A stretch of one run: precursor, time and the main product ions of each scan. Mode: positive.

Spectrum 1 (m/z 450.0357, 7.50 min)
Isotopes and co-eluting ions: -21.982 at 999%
n	m/z	INTENSITY
1	61.9921	45
2	77.0176	45
3	97.0340	91
4	119.0148	45
5	123.0532	91
6	136.0671	999
7	178.9465	45
8	179.8274	45
9	194.9219	45
10	198.9828	91
11	200.9363	715
12	216.9948	181
13	236.1650	45
14	245.8405	45
15	250.1050	181
16	272.1934	45
17	275.9158	45
18	277.1217	45
19	279.0716	45
20	282.1060	45
21	294.0655	45
22	295.1389	45
23	296.0886	45
24	296.9598	181
25	298.7619	45
26	299.0826	45
27	301.0789	45
28	314.9795	91
29	330.0765	91
30	348.0892	91
31	352.0676	91
32	353.9185	45
33	370.0678	91
34	390.0112	45
35	411.9429	45
36	412.2995	45

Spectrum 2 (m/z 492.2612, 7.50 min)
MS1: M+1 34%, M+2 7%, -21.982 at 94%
n	m/z	INTENSITY
1	84.0444	99
2	126.0583	99
3	137.1759	49
4	157.0713	49
5	169.1816	49
6	175.1300	197
7	177.0341	49
8	178.8394	49
9	184.0775	99
10	184.9423	49
11	185.0876	49
12	200.9483	49
13	203.1517	49
14	207.0927	49
15	227.1198	99
16	236.7787	49
17	240.2166	49
18	246.1006	49
19	249.0881	49
20	255.1061	49
21	272.1516	247
22	278.1403	49
23	280.9836	49
24	282.0045	49
25	289.1697	99
26	290.1480	49
27	300.3430	49
28	328.0549	49
29	329.3722	49
30	336.7949	49
31	363.0452	49
32	372.2175	197
33	440.3087	99
34	463.8078	99
35	475.2486	99
36	492.2548	999

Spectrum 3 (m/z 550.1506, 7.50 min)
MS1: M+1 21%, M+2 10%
n	m/z	INTENSITY
1	130.0563	43
2	136.0425	64
3	149.0411	64
4	157.0625	21
5	159.0272	21
6	168.0192	21
7	170.0382	43
8	176.9200	21
9	177.0397	908
10	199.9852	21
11	201.7679	21
12	211.0327	64
13	215.0367	21
14	221.0986	43
15	231.0549	557
16	235.0282	120
17	239.2461	21
18	243.0500	362
19	245.0655	249
20	265.0370	21
21	271.0330	190
22	275.0247	204
23	288.0762	168
24	306.0913	194
25	308.1010	43
26	318.0774	107
27	346.0705	86
28	364.0715	43
29	384.0917	43
30	403.0999	43
31	404.0740	64
32	421.0981	999
33	475.1230	440
34	487.1141	43
35	492.2735	86
36	532.1384	43

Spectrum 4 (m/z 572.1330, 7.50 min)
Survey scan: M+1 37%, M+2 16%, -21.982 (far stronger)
n	m/z	INTENSITY
1	100.9165	338
2	173.9659	169
3	177.0359	338
4	184.0775	508
5	188.0822	169
6	207.0623	169
7	211.0225	169
8	231.0464	169
9	235.0282	169
10	243.0587	338
11	246.0631	169
12	275.0318	169
13	275.2392	169
14	282.1225	169
15	290.8714	169
16	295.1196	338
17	299.0340	338
18	305.1430	169
19	306.0864	169
20	306.8614	169
21	318.0774	508
22	335.0485	169
23	340.3116	169
24	342.1366	338
25	355.9149	169
26	360.1456	169
27	362.0711	169
28	377.0703	169
29	388.4586	169
30	421.1125	508
31	429.1099	169
32	443.0733	508
33	447.4414	169
34	475.0985	338
35	550.1514	338
36	572.1291	999

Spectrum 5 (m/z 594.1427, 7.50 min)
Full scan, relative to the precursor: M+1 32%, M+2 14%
n	m/z	INTENSITY
1	70.0726	115
2	136.0442	115
3	141.1698	115
4	149.0462	115
5	170.1280	115
6	177.0397	944
7	179.0537	115
8	184.0851	115
9	202.0055	115
10	211.0286	115
11	231.0571	230
12	235.0195	230
13	243.0544	346
14	245.0677	346
15	251.8260	115
16	257.0920	115
17	271.0306	115
18	275.0201	230
19	286.8729	115
20	288.0810	230
21	290.1791	115
22	300.9521	115
23	306.0913	230
24	318.0724	230
25	321.2559	115
26	338.4088	115
27	343.9717	115
28	346.0601	115
29	367.8866	115
30	421.0923	999
31	443.0703	115
32	465.0981	230
33	475.1138	346
34	495.9253	115
35	550.1448	346
36	572.1257	230

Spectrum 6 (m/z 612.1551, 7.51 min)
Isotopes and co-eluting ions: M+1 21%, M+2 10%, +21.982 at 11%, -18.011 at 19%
n	m/z	INTENSITY
1	136.0474	46
2	177.0378	683
3	193.0643	29
4	211.0797	67
5	231.0528	288
6	235.0282	32
7	243.0500	217
8	245.0699	91
9	271.0330	62
10	275.0271	154
11	288.0738	45
12	306.0889	152
13	318.0724	134
14	346.0627	43
15	421.0981	999
16	475.1169	440
17	532.1351	26
18	550.1514	439

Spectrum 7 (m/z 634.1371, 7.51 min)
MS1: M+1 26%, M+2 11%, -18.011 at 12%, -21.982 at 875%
n	m/z	INTENSITY
1	177.0397	94
2	211.0797	20
3	231.0464	51
4	235.0282	20
5	243.0478	41
6	245.0677	31
7	275.0318	41
8	278.0864	20
9	296.1055	20
10	299.0365	31
11	306.0815	70
12	308.0985	20
13	318.0648	20
14	330.0918	59
15	362.0685	31
16	386.0608	20
17	412.4051	20
18	421.0981	300
19	443.0851	181
20	475.1077	137
21	537.1232	20
22	550.1382	65
23	554.1273	31
24	570.3857	31
25	572.1257	999
26	594.1500	20
27	616.1228	31

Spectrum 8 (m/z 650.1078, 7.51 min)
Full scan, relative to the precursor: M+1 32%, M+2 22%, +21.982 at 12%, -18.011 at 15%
n	m/z	INTENSITY
1	51.0745	66
2	70.0679	133
3	74.8865	66
4	105.9501	66
5	172.1116	66
6	199.0799	66
7	211.2655	66
8	213.1818	66
9	221.0547	66
10	290.1049	66
11	319.8016	66
12	325.6716	66
13	330.0944	66
14	344.0369	66
15	346.0339	133
16	394.0516	66
17	403.0209	66
18	421.8136	66
19	428.0654	66
20	443.0940	199
21	450.7234	66
22	459.0772	133
23	470.3806	66
24	501.1751	66
25	511.2554	66
26	513.0682	66
27	523.8103	133
28	535.3495	66
29	552.3192	66
30	554.1141	133
31	570.0670	66
32	570.3488	66
33	572.1257	862
34	588.1089	999
35	632.1149	133
36	650.1130	133

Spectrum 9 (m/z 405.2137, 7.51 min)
n	m/z	INTENSITY
1	41.9213	44
2	66.0258	44
3	69.0365	44
4	70.0667	44
5	84.0856	88
6	97.0298	999
7	101.1128	44
8	102.0576	44
9	113.0358	44
10	123.0594	44
11	129.1045	88
12	130.0900	88
13	136.0720	44
14	147.1155	163
15	148.8404	22
16	154.0373	22
17	157.0713	22
18	177.0060	44
19	195.0828	44
20	209.0591	44
21	213.0936	66
22	223.7626	44
23	223.9644	44
24	224.2169	44
25	225.9860	44
26	226.7916	44
27	227.0795	44
28	228.2076	44
29	231.1147	44
30	241.0952	44
31	272.9869	44
32	276.1656	66
33	282.0635	44
34	387.2103	213
35	388.1844	44
36	396.8043	44

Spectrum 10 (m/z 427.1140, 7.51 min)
n	m/z	INTENSITY
1	70.0667	44
2	72.0832	59
3	84.0470	44
4	86.0976	129
5	97.0285	44
6	102.0590	30
7	104.1066	30
8	112.0563	30
9	120.0150	44
10	122.0280	127
11	130.0515	236
12	131.0487	44
13	136.0688	173
14	137.0673	113
15	145.0720	30
16	151.9859	59
17	153.0725	30
18	154.0041	44
19	177.0415	342
20	178.0059	59
21	179.0556	59
22	181.0564	30
23	184.0775	96
24	185.0436	30
25	195.0318	87
26	198.0996	30
27	199.0839	44
28	231.0506	437
29	235.0282	106
30	244.0479	999
31	298.0627	302
32	350.0269	139
33	352.0782	59
34	368.0456	209
35	409.1125	168
36	427.1151	44

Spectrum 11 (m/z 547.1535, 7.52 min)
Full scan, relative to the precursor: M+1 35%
n	m/z	INTENSITY
1	70.0679	81
2	86.0989	48
3	141.1064	32
4	145.0618	32
5	184.0775	999
6	185.0570	32
7	231.0549	48
8	244.0567	32
9	305.1454	32
10	315.2165	32
11	350.0348	32
12	427.2197	32
13	434.7528	32
14	511.7894	32
15	530.2112	32

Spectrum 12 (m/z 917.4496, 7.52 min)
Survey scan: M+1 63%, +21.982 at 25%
n	m/z	INTENSITY
1	125.9479	70
2	159.8595	70
3	184.0832	70
4	185.0971	70
5	241.8486	35
6	260.1816	35
7	272.8012	70
8	346.6800	70
9	456.5032	35
10	462.2202	35
11	465.1587	35
12	466.8910	35
13	477.1960	35
14	479.0060	35
15	483.9462	35
16	487.5795	35
17	490.2643	35
18	492.2142	35
19	495.2839	35
20	496.7519	35
21	500.2128	35
22	500.8417	35
23	501.2789	35
24	503.2159	35
25	506.6834	35
26	511.8307	35
27	512.7659	35
28	547.3136	70
29	554.1935	35
30	562.4988	35
31	565.0482	35
32	602.2827	70
33	658.3015	70
34	770.3660	70
35	771.4079	70
36	917.4495	999

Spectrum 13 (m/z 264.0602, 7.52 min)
n	m/z	INTENSITY
1	56.0535	25
2	60.0839	99
3	61.0848	25
4	65.0407	25
5	71.0726	124
6	80.9820	49
7	84.0831	25
8	86.0990	524
9	87.1007	49
10	90.9473	25
11	98.1058	25
12	101.0635	49
13	104.1110	25
14	116.0304	25
15	122.0638	25
16	134.0290	25
17	140.9262	49
18	158.9582	25
19	159.9609	25
20	160.9632	124
21	166.0577	25
22	167.9684	49
23	168.9606	49
24	178.9730	25
25	184.0948	25
26	184.9768	99
27	185.9721	74
28	186.9777	999
29	200.1424	49
30	202.9736	25
31	203.9840	25
32	204.9808	99
33	213.1082	25
34	214.0262	25
35	246.0501	49
36	249.1860	25

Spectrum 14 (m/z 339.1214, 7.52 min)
n	m/z	INTENSITY
1	60.0861	21
2	71.0750	21
3	86.0990	73
4	125.0019	83
5	155.0840	52
6	170.0548	21
7	181.0698	21
8	184.0796	999
9	186.9777	21
10	234.9164	21
11	256.1062	21

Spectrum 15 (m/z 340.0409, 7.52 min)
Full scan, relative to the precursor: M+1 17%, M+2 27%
n	m/z	INTENSITY
1	60.0828	33
2	71.0750	99
3	75.0813	33
4	84.0432	33
5	85.0407	33
6	86.0963	430
7	95.0577	33
8	97.0272	33
9	104.1110	66
10	109.0127	33
11	112.0534	66
12	122.1616	33
13	123.0580	66
14	125.0050	66
15	127.0434	33
16	130.0517	66
17	131.0440	99
18	134.9286	33
19	136.0672	33
20	136.9408	33
21	153.0726	33
22	155.0822	66
23	178.9467	66
24	181.0679	66
25	182.0829	66
26	184.0796	243
27	184.9730	66
28	185.0801	132
29	199.0781	66
30	206.0627	66
31	218.9288	165
32	236.9368	165
33	262.9548	999
34	280.9602	132
35	322.0275	183
36	340.0372	132

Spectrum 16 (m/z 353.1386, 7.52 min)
n	m/z	INTENSITY
1	50.9391	35
2	86.0976	130
3	125.0019	71
4	184.0796	999
5	230.1460	35
6	257.1012	35
7	262.9502	53

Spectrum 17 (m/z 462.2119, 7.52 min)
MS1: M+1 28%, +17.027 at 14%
n	m/z	INTENSITY
1	58.8927	126
2	71.0904	126
3	73.0470	251
4	84.9798	126
5	86.0976	251
6	115.0892	126
7	145.0620	126
8	147.0730	251
9	152.0589	126
10	158.1018	251
11	173.0626	126
12	175.1190	126
13	184.0777	897
14	185.0877	126
15	197.1160	126
16	200.8887	126
17	206.0687	126
18	206.7593	126
19	212.2699	126
20	232.1480	377
21	254.2294	126
22	259.0700	126
23	266.1389	126
24	273.1172	251
25	287.1469	126
26	287.9906	126
27	301.1743	126
28	311.1603	126
29	312.1626	251
30	325.0052	126
31	326.1539	126
32	329.1710	377
33	330.1534	126
34	341.0331	999
35	347.1724	886
36	429.1044	251

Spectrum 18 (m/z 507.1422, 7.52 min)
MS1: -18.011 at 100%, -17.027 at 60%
n	m/z	INTENSITY
1	67.9560	75
2	71.0702	75
3	73.0470	75
4	86.0976	151
5	89.0408	151
6	104.1067	75
7	125.0019	151
8	132.0078	75
9	136.0639	151
10	137.0608	75
11	152.0658	151
12	168.0011	75
13	184.0796	999
14	186.2405	75
15	197.0607	75
16	206.0546	75
17	247.0696	75
18	248.0005	75
19	267.7003	75
20	273.3007	75
21	274.0982	75
22	294.2586	75
23	324.9596	75
24	329.7833	75
25	341.0305	75
26	347.1776	75
27	348.7480	75
28	353.0945	75
29	359.0400	75
30	361.0774	75
31	392.2073	75
32	404.3823	75
33	419.4159	75
34	421.2773	75
35	429.1073	75
36	462.2327	151

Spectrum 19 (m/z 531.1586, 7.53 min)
n	m/z	INTENSITY
1	184.0796	999

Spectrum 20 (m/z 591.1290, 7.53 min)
n	m/z	INTENSITY
1	86.1029	101
2	87.9145	50
3	133.9867	50
4	136.0656	50
5	166.9590	50
6	184.0815	999
7	241.1587	50
8	244.0547	201
9	249.0263	101
10	250.1119	201
11	261.7483	50
12	284.1541	50
13	296.9649	101
14	297.7816	50
15	314.9723	50
16	333.8383	50
17	342.0330	101
18	346.3193	50
19	380.2621	50
20	386.7600	43
21	390.7697	43
22	408.0476	50
23	416.0552	50
24	438.0119	50
25	442.1068	50
26	444.0475	50
27	450.0378	151
28	456.0864	50
29	469.4792	50
30	475.1326	101
31	499.0667	50
32	512.4832	50
33	522.1749	50
34	525.2109	50
35	532.0676	101
36	573.1216	151

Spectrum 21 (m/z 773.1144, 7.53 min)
n	m/z	INTENSITY
1	136.0607	215
2	184.0891	108
3	185.9012	108
4	188.1653	108
5	189.1324	108
6	195.0182	108
7	199.1099	108
8	204.1064	108
9	208.1134	108
10	209.1344	108
11	210.8145	108
12	242.1505	108
13	245.2329	108
14	248.0979	108
15	250.0919	108
16	250.9884	108
17	252.0627	108
18	266.1389	108
19	269.2477	108
20	275.2045	215
21	309.9072	108
22	313.7712	108
23	508.0229	215
24	512.8618	215
25	523.1130	215
26	604.0470	876
27	622.0609	538
28	632.1049	108
29	635.1365	108
30	638.0690	108
31	638.3069	108
32	638.4560	108
33	639.3761	108
34	641.6738	108
35	644.1361	108
36	773.1074	999

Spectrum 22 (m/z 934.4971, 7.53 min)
n	m/z	INTENSITY
1	195.1046	500
2	198.8244	500
3	204.0844	500
4	218.1144	500
5	221.2660	500
6	223.0507	500
7	231.1598	500
8	233.1856	500
9	299.2093	500
10	300.1168	500
11	308.7973	500
12	329.8751	500
13	330.3271	500
14	333.7843	500
15	336.7358	500
16	341.3939	500
17	347.0781	500
18	347.2221	999
19	350.1903	500
20	703.2405	999
21	739.0264	999
22	739.9933	500
23	740.9838	500
24	746.3838	500
25	747.5668	500
26	749.4662	500
27	750.8674	500
28	751.5106	500
29	763.5323	500
30	769.7311	500
31	770.5033	500
32	772.4277	500
33	772.8808	500
34	773.0566	500
35	782.3176	999
36	916.4417	999

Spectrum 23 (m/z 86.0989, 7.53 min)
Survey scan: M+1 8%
n	m/z	INTENSITY
1	42.0406	285
2	42.9568	285
3	45.0618	285
4	48.0581	285
5	56.0525	999
6	57.0140	285
7	58.0651	285
8	63.0868	285
9	64.0538	285
10	65.9745	285
11	68.0499	285
12	71.0762	333
13	71.9187	285
14	72.0331	285
15	79.9131	285
16	80.9833	285

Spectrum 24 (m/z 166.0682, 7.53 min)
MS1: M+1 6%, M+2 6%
n	m/z	INTENSITY
1	41.0406	116
2	42.0388	135
3	44.0142	116
4	45.0344	116
5	49.9787	116
6	52.0301	116
7	56.0503	116
8	56.9886	116
9	58.0694	135
10	65.0441	135
11	69.9974	116
12	71.0738	847
13	75.9312	116
14	77.0411	135
15	83.9994	541
16	86.0950	406
17	88.9149	135
18	93.0460	135
19	95.0536	271
20	101.1313	135
21	103.0611	271
22	106.0674	116
23	112.0088	271
24	115.8851	116
25	116.8691	116
26	120.0829	999
27	121.0906	135
28	123.1048	116
29	125.0223	116
30	126.9879	116
31	133.0611	116
32	134.8291	116
33	136.9243	116
34	137.0970	116
35	138.0647	116
36	141.0497	116

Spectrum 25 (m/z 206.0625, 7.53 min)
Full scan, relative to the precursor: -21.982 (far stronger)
n	m/z	INTENSITY
1	41.0388	51
2	49.9440	44
3	53.9689	44
4	55.0532	44
5	56.0514	51
6	58.0544	51
7	66.0327	51
8	71.0750	204
9	81.0592	51
10	83.0041	102
11	85.9282	51
12	86.0976	999
13	92.9999	51
14	96.0454	51
15	98.9847	153
16	100.9589	51
17	110.9982	51
18	121.0303	102
19	124.0280	51
20	127.8414	51
21	142.9723	44
22	145.0636	44
23	146.1711	44
24	146.9861	360
25	148.1453	44
26	149.0670	51
27	150.0656	102
28	153.1578	44
29	153.9485	44
30	155.0717	44
31	163.0471	44
32	164.0392	44
33	170.0988	51
34	178.2198	51
35	190.0515	51
36	190.9050	51

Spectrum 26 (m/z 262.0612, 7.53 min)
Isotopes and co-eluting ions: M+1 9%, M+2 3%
n	m/z	INTENSITY
1	60.0828	52
2	71.0738	42
3	86.0990	368
4	158.9564	69
5	166.9590	34
6	184.9730	999
7	202.9856	64
8	244.0481	30
9	262.0599	25

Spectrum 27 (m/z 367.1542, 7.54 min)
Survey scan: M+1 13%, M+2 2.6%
n	m/z	INTENSITY
1	86.0990	75
2	104.1095	173
3	125.0034	23
4	184.0796	999
5	184.9711	29

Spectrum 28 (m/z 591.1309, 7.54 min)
n	m/z	INTENSITY
1	86.1003	53
2	104.1095	106
3	125.0113	26
4	184.0796	999
5	198.0958	26
6	244.0437	111
7	250.1053	40
8	385.8402	26
9	416.0667	26
10	450.0468	26
11	456.0684	40
12	475.1448	26
13	573.1452	26
14	591.1227	141

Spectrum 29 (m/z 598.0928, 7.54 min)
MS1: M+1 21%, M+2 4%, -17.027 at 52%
n	m/z	INTENSITY
1	97.0313	999
2	227.0755	40
3	274.9807	108
4	292.9919	87
5	307.0464	91
6	405.0269	651

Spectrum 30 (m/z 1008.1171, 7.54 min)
n	m/z	INTENSITY
1	69.0342	25
2	97.0313	803
3	113.0344	25
4	209.0633	25
5	227.0776	51
6	274.9854	115
7	289.0314	25
8	292.9943	129
9	307.0464	93
10	348.1078	25
11	405.0269	999
12	427.0138	25
13	428.0541	632
14	571.9481	25
15	603.0526	38
16	604.0919	38
17	626.6119	25
18	654.6616	25
19	752.1156	63
20	832.0704	63
21	839.0170	25

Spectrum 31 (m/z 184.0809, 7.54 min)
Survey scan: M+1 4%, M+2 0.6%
n	m/z	INTENSITY
1	45.0363	84
2	60.0839	95
3	71.0761	263
4	80.9769	25
5	86.1002	956
6	98.9888	500
7	104.1109	54
8	125.0050	999
9	166.0703	33
10	184.0814	27

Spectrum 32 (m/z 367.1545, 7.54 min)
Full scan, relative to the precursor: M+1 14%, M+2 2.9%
n	m/z	INTENSITY
1	56.0524	23
2	60.0828	44
3	71.0738	116
4	80.9757	21
5	86.0989	614
6	98.9874	228
7	104.1095	197
8	125.0034	438
9	166.0667	21
10	184.0795	999

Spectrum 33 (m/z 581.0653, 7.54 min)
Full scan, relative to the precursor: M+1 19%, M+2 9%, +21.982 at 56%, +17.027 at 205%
n	m/z	INTENSITY
1	86.0989	42
2	97.0299	353
3	104.1081	62
4	125.0050	31
5	184.0795	999
6	209.0632	31
7	227.0733	31
8	274.9783	31
9	289.0217	21
10	292.9894	42
11	307.0536	21
12	405.0296	56

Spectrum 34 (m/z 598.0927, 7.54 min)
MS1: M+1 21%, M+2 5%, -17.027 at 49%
n	m/z	INTENSITY
1	97.0313	999
2	227.0733	37
3	274.9830	96
4	292.9918	77
5	307.0463	96
6	405.0268	731

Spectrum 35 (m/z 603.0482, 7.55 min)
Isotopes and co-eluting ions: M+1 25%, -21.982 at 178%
n	m/z	INTENSITY
1	97.0313	190
2	200.9384	35
3	227.0733	23
4	274.9806	31
5	292.9918	26
6	296.9648	31
7	307.0413	22
8	314.9721	25
9	329.0230	37
10	347.0387	36
11	405.0268	220
12	427.0108	999

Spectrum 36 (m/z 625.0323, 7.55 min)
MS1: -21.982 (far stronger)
n	m/z	INTENSITY
1	56.9800	23
2	97.0299	46
3	109.8536	23
4	124.9468	23
5	171.0789	46
6	184.0795	23
7	200.9424	23
8	204.0943	46
9	204.9123	23
10	209.2218	23
11	214.9771	23
12	216.9949	23
13	217.2165	23
14	221.0883	46
15	222.0966	23
16	227.9021	23
17	235.1037	23
18	235.9600	23
19	249.0550	23
20	296.9696	69
21	314.9821	46
22	318.9655	23
23	326.6768	23
24	329.0205	92
25	336.9498	23
26	345.9766	23
27	347.0256	46
28	351.0033	46
29	357.2446	23
30	369.0225	260
31	384.0203	23
32	389.3789	23
33	405.9805	23
34	425.6701	23
35	427.0079	999
36	448.9948	535

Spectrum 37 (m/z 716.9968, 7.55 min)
n	m/z	INTENSITY
1	176.1191	22
2	184.0662	22
3	204.0602	22
4	206.8825	22
5	222.9100	22
6	226.8933	22
7	228.0188	22
8	229.0960	22
9	242.0805	22
10	255.8273	22
11	285.7102	22
12	285.8171	22
13	312.9377	66
14	328.9364	44
15	356.2280	22
16	360.7302	22
17	363.0133	44
18	368.7148	22
19	399.9574	44
20	426.7494	22
21	432.1139	22
22	442.9759	999
23	449.0008	44
24	460.9794	121
25	491.5039	22
26	501.4460	22
27	540.9672	88
28	559.5831	22
29	566.1147	22
30	569.3628	22
31	584.0707	22
32	588.5763	22
33	590.0467	22
34	593.3387	22
35	601.0179	44
36	619.0114	928

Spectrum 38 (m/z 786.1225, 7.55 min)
n	m/z	INTENSITY
1	86.0989	21
2	104.1109	21
3	125.0065	21
4	142.9941	21
5	160.0373	21
6	184.0776	999
7	206.0667	31
8	242.8442	21
9	310.2634	21
10	360.1111	21
11	387.2576	21
12	439.1213	21
13	442.2160	21
14	442.9789	31
15	530.1208	52
16	610.0683	61
17	619.0009	31
18	688.0283	21
19	786.1113	66

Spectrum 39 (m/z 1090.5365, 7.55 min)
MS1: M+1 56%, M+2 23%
n	m/z	INTENSITY
1	184.0948	122
2	234.1200	40
3	236.7789	40
4	246.0566	40
5	248.7668	40
6	258.8777	40
7	261.1483	40
8	262.7223	40
9	266.0655	40
10	274.2191	40
11	428.0423	81
12	448.2060	40
13	469.9390	40
14	470.2041	40
15	513.2214	40
16	529.5224	40
17	530.6258	40
18	543.4641	40
19	548.0769	40
20	557.9055	40
21	563.6763	40
22	567.9753	40
23	582.4721	40
24	588.3206	40
25	602.6349	40
26	603.7394	40
27	604.1021	40
28	610.1134	40
29	620.1798	40
30	630.5403	40
31	636.3021	40
32	638.4913	40
33	639.3367	40
34	980.0313	81
35	1057.3661	81
36	1090.5298	999

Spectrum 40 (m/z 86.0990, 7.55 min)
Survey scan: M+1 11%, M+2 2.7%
n	m/z	INTENSITY
1	40.9821	214
2	43.0692	250
3	43.9107	214
4	44.0244	214
5	47.9189	214
6	51.0264	214
7	55.0406	214
8	56.0535	999
9	57.0618	214
10	58.0812	214
11	62.0541	214
12	63.9459	250
13	64.9126	214
14	67.0887	214
15	68.0116	214
16	70.0691	214
17	71.0797	250
18	72.9845	214
19	73.8769	214
20	76.8869	214
21	80.9453	250

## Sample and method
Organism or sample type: Homo sapiens
Mass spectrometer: ABI Sciex 6600 TripleTOF
Study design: Untargeted metabolomics of MCF-7 breast cancer cells comparing control cells with YEATS4 knockdown cells. The study tests how this histone crotonylation reader affects fatty acid metabolism. Pooled QC samples were also run.
Material: breast cancer cells
Strain: MCF-7
Genotype: YEATS5 knockdown
Run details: sample source: MCF-7 cell
Study: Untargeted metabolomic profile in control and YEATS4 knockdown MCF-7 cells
